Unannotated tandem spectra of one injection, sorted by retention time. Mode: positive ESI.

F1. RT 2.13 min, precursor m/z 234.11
174.1146;9.5
175.1157;10.2
187.9543;10.3
190.1297;10.1
191.1237;6.5
191.9751;21.0
192.9706;11.8
197.9164;9.9
202.1658;7.5
206.1012;18.8
211.1581;14.5
216.0260;100.0
217.1297;7.1
224.9671;13.3

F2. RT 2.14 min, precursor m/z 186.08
114.0384;5.1
125.9005;27.2
126.9636;7.2
138.0890;7.0
139.8937;9.7
141.9312;10.2
143.9835;26.2
150.1122;4.9
154.0623;3.0
155.9986;5.9
158.0783;5.6
167.9788;100.0
168.9796;5.4

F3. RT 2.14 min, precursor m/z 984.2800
656.2878;10.2
662.2294;7.1
711.8672;6.2
772.0995;14.0
816.4412;12.0
874.2136;11.0
876.8942;9.5
895.2967;9.9
922.8314;12.9
934.8759;9.1
939.1810;11.5
962.5442;11.0
966.6985;23.4
984.2816;100.0

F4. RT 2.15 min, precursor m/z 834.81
566.2858;16.1
614.2601;26.3
659.6112;15.5
687.9541;22.3
739.8260;26.0
753.3380;22.8
755.4727;32.5
756.3947;17.4
776.1670;20.2
791.2579;11.8
799.3150;17.6
803.7497;15.9
816.1989;100.0
817.2695;41.5

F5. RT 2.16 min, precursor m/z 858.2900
553.1472;36.4
597.5493;19.0
664.4047;21.5
682.2758;21.3
692.2744;18.8
732.8942;21.3
735.7604;18.6
741.6516;20.0
754.5795;34.0
760.4326;21.2
801.6690;30.1
825.8148;27.5
837.7076;28.5
840.2377;100.0

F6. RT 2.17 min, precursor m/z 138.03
68.9666;10.4
82.0345;7.4
95.0172;8.6
95.9138;100.0
96.8862;14.5
110.0241;46.4
110.9992;11.4
120.0246;34.1
120.9527;39.6
129.0584;5.6

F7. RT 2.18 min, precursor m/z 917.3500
598.9857;21.3
643.9965;24.0
691.8375;28.0
713.2358;21.6
769.6880;43.3
848.5871;28.3
854.9946;23.8
865.7994;32.9
872.0425;32.3
873.3904;30.6
890.7130;25.3
899.0654;100.0
899.9859;22.0
907.8893;22.7

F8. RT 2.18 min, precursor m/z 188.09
83.9030;8.5
114.0989;5.2
125.9518;20.7
128.1220;15.7
129.0585;6.8
142.0481;17.7
145.0213;5.5
146.0101;13.6
155.9695;9.1
160.1049;10.8
164.8192;4.9
169.9920;100.0
170.9221;8.0
179.0073;13.8

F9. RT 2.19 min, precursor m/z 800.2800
268.2541;37.7
609.4706;46.3
617.3611;35.4
694.2333;54.0
695.2883;41.8
712.2325;64.5
713.7238;34.7
726.8180;32.8
737.6498;65.0
756.4391;59.3
759.3754;73.5
764.3348;34.1
769.8246;61.8
782.1084;100.0

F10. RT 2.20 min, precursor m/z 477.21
230.9855;3.9
287.0813;5.5
295.1576;6.5
312.9580;9.1
339.0174;11.9
357.1117;4.8
393.1358;15.0
411.1146;5.9
433.1571;7.5
440.9921;5.2
458.1668;12.6
459.1395;100.0
460.1327;10.0
468.4076;5.2

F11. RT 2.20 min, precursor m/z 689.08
471.0384;11.0
535.8744;14.3
557.7025;14.3
601.0876;14.7
613.9291;11.5
627.3289;25.0
643.5262;16.8
644.2955;44.0
652.9604;11.2
669.0185;10.8
670.0980;95.7
671.0563;100.0
679.2386;19.3
680.3604;14.3

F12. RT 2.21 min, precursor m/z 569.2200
204.1598;9.5
393.2429;8.9
478.9916;9.6
509.1523;12.3
522.9803;20.4
524.3405;13.7
525.1723;15.4
532.0723;9.7
533.0541;15.0
550.2939;36.9
551.1539;100.0
552.1377;27.3
559.9906;8.8
560.7396;14.1

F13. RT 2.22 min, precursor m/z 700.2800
496.2738;9.9
554.0182;21.3
568.2767;12.4
569.2023;11.6
628.3538;15.6
656.2961;13.6
659.8427;11.7
664.2451;9.7
681.2289;11.6
682.0563;100.0
683.2333;29.5
684.0752;12.1
690.6075;9.9
691.1554;16.1

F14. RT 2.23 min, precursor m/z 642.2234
304.0009;74.2
318.1112;12.0
448.2054;6.7
462.1539;7.7
480.0141;100.0
582.1192;4.8
598.3248;6.7
606.1201;5.0
611.8206;4.0
623.2693;13.7
624.1663;61.2
625.1194;8.2
632.9407;8.2
633.8358;5.8

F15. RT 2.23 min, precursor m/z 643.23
304.0913;36.7
305.1797;14.8
480.1647;35.4
481.0834;28.4
530.0316;12.9
590.4349;10.9
599.2280;27.1
607.2607;18.6
621.2065;11.7
624.4053;28.9
625.1561;100.0
626.2291;27.4
633.6004;14.9
634.3099;20.9

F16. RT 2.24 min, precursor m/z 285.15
224.1405;6.9
225.0957;18.7
226.0651;8.1
239.1328;26.5
241.0478;10.9
249.1033;17.6
252.0291;8.8
253.0782;8.4
254.9975;7.3
266.2001;13.5
267.1076;100.0
268.1947;14.2
270.1283;19.6
276.1288;10.2

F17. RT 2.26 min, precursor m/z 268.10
135.9592;80.7
181.9869;4.6
192.0819;3.7
206.0939;6.6
207.9957;12.6
222.0881;18.4
224.1017;14.1
232.0641;10.1
238.2065;4.2
240.3003;4.4
249.1958;8.3
250.1453;100.0
251.1376;12.1
259.1211;5.2

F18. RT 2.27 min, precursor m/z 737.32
494.8305;4.9
534.1668;76.4
560.9357;4.5
605.0164;4.3
621.3188;4.7
650.9976;6.1
693.2634;14.1
698.8148;4.6
701.2881;7.8
718.0992;7.9
719.1042;100.0
719.6071;14.9
720.1651;7.0
728.1936;6.9

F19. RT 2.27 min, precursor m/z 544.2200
364.3186;4.8
482.2831;7.2
485.2045;5.7
499.2199;7.7
500.2886;23.4
508.1837;8.4
513.0908;7.8
514.1859;5.0
521.7577;5.1
525.2949;27.7
526.1768;100.0
527.2693;42.4
534.5255;7.0
535.7126;15.0

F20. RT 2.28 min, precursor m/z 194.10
83.8900;11.3
85.9292;6.0
137.8987;37.1
147.9725;28.1
149.0168;10.2
149.9757;16.0
151.0505;9.0
152.0032;12.5
152.8754;15.3
163.0049;23.8
166.0831;17.9
175.9874;100.0
176.9614;18.4
179.0025;14.2

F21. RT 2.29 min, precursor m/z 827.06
348.2394;9.2
525.4815;7.8
679.7461;7.1
765.3989;12.7
782.4019;9.0
783.2543;23.7
786.7605;15.0
790.1728;10.0
795.6356;7.9
804.8237;7.9
808.2403;100.0
809.2490;52.8
810.1360;15.3
817.1328;12.8

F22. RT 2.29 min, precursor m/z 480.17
418.1988;12.0
419.1227;10.0
420.1773;9.9
433.1767;8.4
434.1953;8.1
435.2284;20.3
436.1801;31.8
443.1539;9.0
444.1961;11.0
445.0714;5.6
461.1852;54.8
462.1642;100.0
463.1241;33.2
470.3083;5.9

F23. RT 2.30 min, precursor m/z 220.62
159.1704;7.0
161.1025;9.4
174.0049;21.5
174.9709;47.1
176.0279;26.0
176.9672;11.1
178.1147;8.2
184.1036;10.1
189.9498;7.3
192.0465;20.0
193.0132;10.6
202.0496;100.0
202.9952;70.3
203.9970;10.3

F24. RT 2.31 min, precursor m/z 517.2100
352.9833;5.3
367.0990;5.8
369.0845;4.1
415.1864;4.9
433.1907;12.0
451.1375;13.8
455.1735;3.9
470.9594;3.7
473.2220;8.2
481.1057;9.8
498.2537;3.7
499.1911;100.0
500.1479;12.9
507.9095;9.3

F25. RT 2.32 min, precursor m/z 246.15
135.0359;68.4
140.0403;21.5
154.1212;42.6
163.0975;13.5
181.0311;43.0
183.0592;19.8
185.0620;28.9
198.0741;42.5
200.0292;46.6
210.0096;13.1
211.1114;12.7
218.0599;12.9
228.0710;100.0
229.1230;59.0

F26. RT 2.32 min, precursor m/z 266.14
161.1220;6.8
178.1961;7.8
180.1583;7.1
189.0379;8.1
194.1891;6.6
204.0869;10.4
206.1117;25.2
207.1276;7.0
220.0763;18.3
222.1604;17.4
230.0777;17.8
238.2366;6.7
248.0436;100.0
249.0886;10.5

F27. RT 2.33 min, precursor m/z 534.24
173.0050;27.1
262.0760;46.5
283.9264;8.5
302.0564;84.1
391.1444;54.8
427.0549;13.4
445.0709;45.3
489.1466;7.3
490.1824;17.0
498.1654;20.3
499.1160;7.4
516.0847;100.0
517.1384;28.9
525.4822;6.9

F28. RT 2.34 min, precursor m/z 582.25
509.3280;4.4
520.1169;4.1
521.3019;6.9
528.2485;6.2
536.2716;4.8
538.2787;14.7
539.1493;4.0
546.1974;16.2
547.0917;5.1
550.6263;4.9
563.1503;5.5
564.2189;100.0
565.1542;29.8
572.6373;8.0

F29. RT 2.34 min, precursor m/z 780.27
540.4044;27.8
592.7418;12.3
655.2371;16.7
678.3562;13.3
720.0544;13.2
734.2161;19.3
736.0101;26.1
744.4755;14.0
747.9083;22.2
748.4210;12.5
757.7111;13.8
761.5662;48.6
762.2059;100.0
763.3409;34.9

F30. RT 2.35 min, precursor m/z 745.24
515.2662;9.4
569.2509;8.7
633.5378;7.2
673.2970;7.7
683.2038;9.4
685.1417;11.6
699.2270;14.6
700.3119;10.8
701.2408;31.2
705.2571;9.4
709.2678;13.7
726.1391;8.1
727.0464;100.0
728.3347;26.2

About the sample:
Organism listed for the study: Coral reef sea water
Mass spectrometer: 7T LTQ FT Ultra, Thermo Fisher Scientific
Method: reverse phase LC, positive ESI, FT-ICR
Treatment: off reef seawater
Material: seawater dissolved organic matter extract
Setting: near-shore hard bottom reef
Study: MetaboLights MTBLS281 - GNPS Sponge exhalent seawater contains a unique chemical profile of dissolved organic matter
